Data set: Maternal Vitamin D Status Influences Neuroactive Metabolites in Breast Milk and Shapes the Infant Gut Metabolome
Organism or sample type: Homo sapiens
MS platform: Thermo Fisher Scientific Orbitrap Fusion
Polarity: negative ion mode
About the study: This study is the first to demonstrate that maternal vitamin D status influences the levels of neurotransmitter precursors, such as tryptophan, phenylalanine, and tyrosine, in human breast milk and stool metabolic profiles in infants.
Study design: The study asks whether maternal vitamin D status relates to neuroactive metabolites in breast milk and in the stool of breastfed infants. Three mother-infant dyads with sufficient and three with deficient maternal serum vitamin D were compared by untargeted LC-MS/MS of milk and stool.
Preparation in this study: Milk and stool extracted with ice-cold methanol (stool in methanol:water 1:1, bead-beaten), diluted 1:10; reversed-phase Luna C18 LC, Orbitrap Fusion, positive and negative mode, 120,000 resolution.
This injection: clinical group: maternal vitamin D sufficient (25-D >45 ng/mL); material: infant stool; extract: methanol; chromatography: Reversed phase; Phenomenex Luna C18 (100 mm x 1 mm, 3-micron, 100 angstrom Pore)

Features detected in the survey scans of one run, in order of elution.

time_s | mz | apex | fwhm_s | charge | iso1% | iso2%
874 | 370.1290 | 5.6e4 | 6 | 1 | 24 | -
874 | 361.2226 | 4.1e4 | 10 | 1 | 23 | -
874 | 423.0406 | 2.3e4 | 6 | 1 | 30 | -
874 | 310.1293 | 2.9e4 | 16 | - | - | -
874 | 236.0927 | 2.1e4 | 8 | - | - | -
875 | 204.0603 | 3.5e4 | 4 | - | - | -
876 | 207.9308 | 8.0e4 | 7 | - | - | -
876 | 147.0449 | 5.9e4 | 3 | - | - | -
876 | 257.1294 | 2.1e4 | 12 | - | - | -
877 | 272.0539 | 8.3e4 | 9 | 1 | 16 | -
877 | 303.9911 | 5.5e4 | 8 | 1 | 12 | 33
877 | 462.0515 | 5.1e4 | 6 | 1 | 28 | -
877 | 469.1836 | 4.9e4 | 10 | - | - | -
877 | 431.1218 | 3.0e4 | 6 | 1 | 27 | -
877 | 127.0763 | 2.4e4 | 12 | - | - | -
877 | 344.9939 | 2.2e4 | 7 | - | - | -
877 | 158.0610 | 8.1e4 | 7 | - | - | -
877 | 275.1400 | 5.7e4 | 12 | 1 | 16 | -
877 | 202.1081 | 4.4e4 | 11 | 1 | 12 | -
877 | 186.0558 | 4.2e4 | 7 | - | - | -
877 | 205.0636 | 3.0e4 | 7 | 1 | 15 | -
877 | 524.2034 | 2.4e4 | 6 | 1 | 32 | -
878 | 145.0504 | 4.2e4 | 5 | - | - | -
878 | 117.0191 | 5.8e4 | 8 | - | - | -
878 | 320.1328 | 2.4e4 | 13 | - | - | -
878 | 334.0240 | 2.0e4 | 9 | 1 | 18 | -
881 | 103.0399 | 3.6e4 | 7 | - | - | -
881 | 164.0353 | 2.2e4 | 10 | - | - | -
882 | 343.1502 | 3.0e4 | 9 | - | - | -
882 | 528.2673 | 2.6e4 | 8 | - | - | -
883 | 121.0294 | 5.0e4 | 8 | - | - | -
883 | 207.9310 | 9.8e4 | 5 | - | - | -
883 | 335.1609 | 2.8e4 | 9 | 1 | 25 | -
883 | 275.1136 | 2.4e4 | 9 | - | - | -
884 | 145.0505 | 4.6e4 | 5 | - | - | -
885 | 145.9307 | 1.2e5 | 22 | 1 | 3 | -
885 | 117.0192 | 6.1e4 | 8 | - | - | -
885 | 112.9855 | 5.9e4 | 20 | - | - | -
886 | 469.2806 | 2.6e4 | 9 | - | - | -
886 | 144.0665 | 6.8e4 | 4 | - | - | -
